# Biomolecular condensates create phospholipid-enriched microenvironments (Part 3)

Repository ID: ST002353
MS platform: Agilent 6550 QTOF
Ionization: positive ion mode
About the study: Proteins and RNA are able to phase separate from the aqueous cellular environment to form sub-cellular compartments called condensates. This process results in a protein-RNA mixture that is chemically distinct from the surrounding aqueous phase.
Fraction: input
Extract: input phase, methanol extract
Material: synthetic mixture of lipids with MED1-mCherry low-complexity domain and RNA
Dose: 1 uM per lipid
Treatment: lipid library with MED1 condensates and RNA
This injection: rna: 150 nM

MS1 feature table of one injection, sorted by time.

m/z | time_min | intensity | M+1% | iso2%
413.341 | 0.15 | 1.9e3 | - | -
177.127 | 0.15 | 1.3e3 | - | -
455.384 | 0.15 | 1.2e3 | - | -
294.207 | 0.15 | 1.2e3 | - | -
415.359 | 0.17 | 1.4e3 | - | -
197.190 | 0.17 | 1.3e3 | - | -
472.364 | 0.17 | 1.0e3 | - | -
594.582 | 0.19 | 1.1e3 | - | -
207.175 | 0.19 | 1.1e3 | - | -
469.479 | 0.19 | 8.7e2 | - | -
273.224 | 0.20 | 1.7e3 | - | -
483.457 | 0.20 | 1.4e3 | - | -
469.404 | 0.22 | 1.5e3 | - | -
340.250 | 0.22 | 8.9e2 | - | -
85.065 | 0.24 | 1.8e3 | - | -
313.211 | 0.24 | 1.5e3 | - | -
441.448 | 0.24 | 1.2e3 | - | -
424.419 | 0.24 | 1.1e3 | - | -
240.202 | 0.24 | 1.1e3 | - | -
479.481 | 0.24 | 9.1e2 | - | -
343.338 | 0.25 | 9.8e2 | - | -
133.101 | 0.27 | 1.9e3 | - | -
329.248 | 0.27 | 1.5e3 | - | -
416.301 | 0.27 | 1.3e3 | - | -
580.564 | 0.27 | 1.2e3 | - | -
497.435 | 0.27 | 8.9e2 | - | -
470.385 | 0.29 | 1.8e3 | - | -
524.537 | 0.29 | 1.5e3 | - | -
312.222 | 0.29 | 1.1e3 | - | -
285.211 | 0.30 | 2.4e3 | - | -
343.265 | 0.30 | 1.7e3 | - | -
307.226 | 0.30 | 1.4e3 | - | -
226.187 | 0.30 | 1.4e3 | - | -
281.283 | 0.30 | 1.2e3 | - | -
430.318 | 0.30 | 1.2e3 | - | -
265.180 | 0.32 | 1.3e3 | - | -
291.232 | 0.32 | 1.2e3 | - | -
218.175 | 0.32 | 1.2e3 | - | -
335.257 | 0.32 | 1.0e3 | - | -
81.070 | 0.32 | 9.4e2 | - | -
357.279 | 0.34 | 1.9e3 | - | -
318.228 | 0.34 | 1.7e3 | - | -
552.499 | 0.34 | 1.4e3 | - | -
254.218 | 0.34 | 1.4e3 | - | -
528.460 | 0.34 | 1.2e3 | - | -
119.086 | 0.34 | 1.2e3 | - | -
267.268 | 0.34 | 1.1e3 | - | -
240.168 | 0.34 | 1.1e3 | - | -
124.077 | 0.35 | 3.2e3 | - | -
526.446 | 0.35 | 1.3e3 | - | -
232.190 | 0.35 | 1.1e3 | - | -
193.159 | 0.35 | 1.1e3 | - | -
303.235 | 0.35 | 1.0e3 | - | -
510.521 | 0.37 | 1.6e3 | - | -
196.139 | 0.37 | 1.5e3 | - | -
385.383 | 0.37 | 1.4e3 | - | -
102.128 | 0.37 | 1.1e3 | - | -
427.379 | 0.39 | 1.5e3 | - | -
198.155 | 0.39 | 1.3e3 | - | -
388.268 | 0.39 | 1.3e3 | - | -
97.101 | 0.39 | 1.1e3 | - | -
382.337 | 0.40 | 1.5e3 | - | -
100.076 | 0.40 | 1.3e3 | - | -
384.276 | 0.40 | 1.2e3 | - | -
360.310 | 0.42 | 1.8e3 | - | -
467.420 | 0.42 | 1.6e3 | - | -
211.096 | 0.42 | 1.4e3 | - | -
149.096 | 0.42 | 1.3e3 | - | -
358.221 | 0.42 | 1.1e3 | - | -
540.461 | 0.42 | 1.1e3 | - | -
313.209 | 0.42 | 1.1e3 | - | -
413.379 | 0.44 | 1.9e3 | - | -
369.273 | 0.44 | 1.6e3 | - | -
495.449 | 0.44 | 1.4e3 | - | -
170.120 | 0.44 | 1.4e3 | - | -
91.054 | 0.44 | 1.4e3 | - | -
458.348 | 0.44 | 1.3e3 | - | -
453.430 | 0.44 | 1.3e3 | - | -
424.381 | 0.44 | 1.3e3 | - | -
374.255 | 0.44 | 1.2e3 | - | -
421.366 | 0.44 | 1.1e3 | - | -
414.285 | 0.44 | 9.2e2 | - | -
372.346 | 0.45 | 1.9e3 | - | -
183.174 | 0.45 | 1.6e3 | - | -
444.403 | 0.45 | 1.4e3 | - | -
540.498 | 0.45 | 1.3e3 | - | -
177.128 | 0.45 | 1.3e3 | - | -
142.093 | 0.45 | 1.1e3 | - | -
526.482 | 0.47 | 1.9e3 | - | -
299.193 | 0.47 | 1.5e3 | - | -
260.151 | 0.47 | 1.4e3 | - | -
413.416 | 0.47 | 1.4e3 | - | -
398.290 | 0.47 | 1.3e3 | - | -
312.219 | 0.47 | 1.3e3 | - | -
143.071 | 0.47 | 1.2e3 | - | -
141.127 | 0.49 | 1.7e3 | - | -
137.046 | 0.49 | 1.5e3 | - | -
116.107 | 0.49 | 1.5e3 | - | -
538.551 | 0.49 | 1.1e3 | - | -
397.303 | 0.50 | 1.4e3 | - | -
173.081 | 0.50 | 1.3e3 | - | -
483.457 | 0.50 | 1.3e3 | - | -
360.238 | 0.50 | 1.3e3 | - | -
254.219 | 0.50 | 1.2e3 | - | -
200.134 | 0.50 | 1.1e3 | - | -
304.247 | 0.50 | 1.1e3 | - | -
383.287 | 0.52 | 1.6e3 | - | -
412.309 | 0.52 | 1.2e3 | - | -
222.120 | 0.62 | 2.7e4 | - | -
327.289 | 0.62 | 2.4e4 | - | -
271.227 | 0.62 | 2.3e4 | - | -
952.172 | 0.64 | 2.6e4 | - | -
257.176 | 0.64 | 2.6e4 | - | -
493.270 | 0.65 | 2.4e4 | - | -
325.273 | 0.67 | 2.3e4 | - | -
354.286 | 0.70 | 2.5e4 | - | -
299.223 | 0.73 | 2.5e4 | - | -
322.295 | 0.85 | 2.5e4 | - | -
308.280 | 0.85 | 2.4e4 | - | -
280.191 | 0.87 | 2.8e4 | - | -
585.430 | 0.87 | 2.8e4 | - | -
354.286 | 0.87 | 2.8e4 | - | -
265.253 | 0.87 | 2.5e4 | - | -
315.257 | 0.87 | 2.3e4 | - | -
339.289 | 0.93 | 2.5e4 | - | -
491.292 | 0.96 | 2.9e4 | - | -
706.453 | 0.96 | 2.6e4 | - | -
360.275 | 1.00 | 1.9e4 | - | -
553.275 | 1.03 | 2.4e4 | - | -
355.233 | 1.03 | 1.9e4 | - | -
341.197 | 1.03 | 1.9e4 | - | -
327.254 | 1.05 | 2.9e4 | - | -
341.270 | 1.05 | 2.8e4 | - | -
308.188 | 1.05 | 2.3e4 | - | -
468.391 | 1.05 | 2.3e4 | - | -
328.213 | 1.06 | 1.8e4 | - | -
197.154 | 1.06 | 1.7e4 | - | -
372.239 | 1.08 | 2.9e4 | - | -
111.044 | 1.08 | 2.0e4 | - | -
267.124 | 1.08 | 1.9e4 | - | -
239.200 | 1.08 | 1.8e4 | - | -
236.129 | 1.10 | 2.9e4 | - | -
323.185 | 1.10 | 2.7e4 | - | -
355.320 | 1.10 | 2.6e4 | - | -
309.171 | 1.10 | 2.6e4 | - | -
355.285 | 1.10 | 2.5e4 | - | -
211.133 | 1.10 | 2.5e4 | - | -
257.211 | 1.10 | 2.4e4 | - | -
325.310 | 1.10 | 2.3e4 | - | -
353.305 | 1.10 | 2.3e4 | - | -
167.107 | 1.10 | 2.2e4 | - | -
286.239 | 1.10 | 2.2e4 | - | -
343.287 | 1.10 | 2.2e4 | - | -
163.075 | 1.10 | 2.2e4 | - | -
259.156 | 1.10 | 2.1e4 | - | -
243.195 | 1.10 | 2.1e4 | - | -
369.336 | 1.10 | 2.0e4 | - | -
336.328 | 1.10 | 1.8e4 | - | -
279.231 | 1.10 | 1.8e4 | - | -
313.145 | 1.10 | 1.5e4 | - | -
279.269 | 1.10 | 1.5e4 | - | -
341.305 | 1.11 | 3.0e4 | - | -
271.227 | 1.11 | 2.9e4 | - | -
249.185 | 1.11 | 2.9e4 | - | -
229.144 | 1.11 | 2.8e4 | - | -
223.169 | 1.11 | 2.6e4 | - | -
246.171 | 1.11 | 2.6e4 | - | -
314.271 | 1.11 | 2.5e4 | - | -
251.200 | 1.11 | 2.4e4 | - | -
512.416 | 1.11 | 2.3e4 | - | -
284.295 | 1.11 | 2.3e4 | - | -
349.346 | 1.11 | 2.3e4 | - | -
372.315 | 1.11 | 2.2e4 | - | -
342.302 | 1.11 | 2.2e4 | - | -
267.229 | 1.11 | 2.1e4 | - | -
183.102 | 1.11 | 2.1e4 | - | -
344.281 | 1.11 | 2.0e4 | - | -
287.226 | 1.11 | 2.0e4 | - | -
309.205 | 1.11 | 1.9e4 | - | -
265.181 | 1.11 | 1.9e4 | - | -
629.153 | 1.11 | 1.9e4 | - | -
256.263 | 1.11 | 1.9e4 | - | -
316.251 | 1.11 | 1.9e4 | - | -
244.191 | 1.11 | 1.9e4 | - | -
216.159 | 1.11 | 1.9e4 | - | -
363.362 | 1.11 | 1.8e4 | - | -
265.215 | 1.11 | 1.8e4 | - | -
273.209 | 1.11 | 1.8e4 | - | -
327.078 | 1.11 | 1.8e4 | - | -
275.164 | 1.11 | 1.7e4 | - | -
281.247 | 1.11 | 1.7e4 | - | -
95.085 | 1.11 | 1.7e4 | - | -
301.206 | 1.11 | 1.7e4 | - | -
235.169 | 1.11 | 1.7e4 | - | -
219.102 | 1.11 | 1.7e4 | - | -
261.242 | 1.11 | 1.7e4 | - | -
383.351 | 1.11 | 1.7e4 | - | -
185.117 | 1.11 | 1.5e4 | - | -
315.257 | 1.13 | 2.8e4 | - | -
181.123 | 1.13 | 2.5e4 | - | -
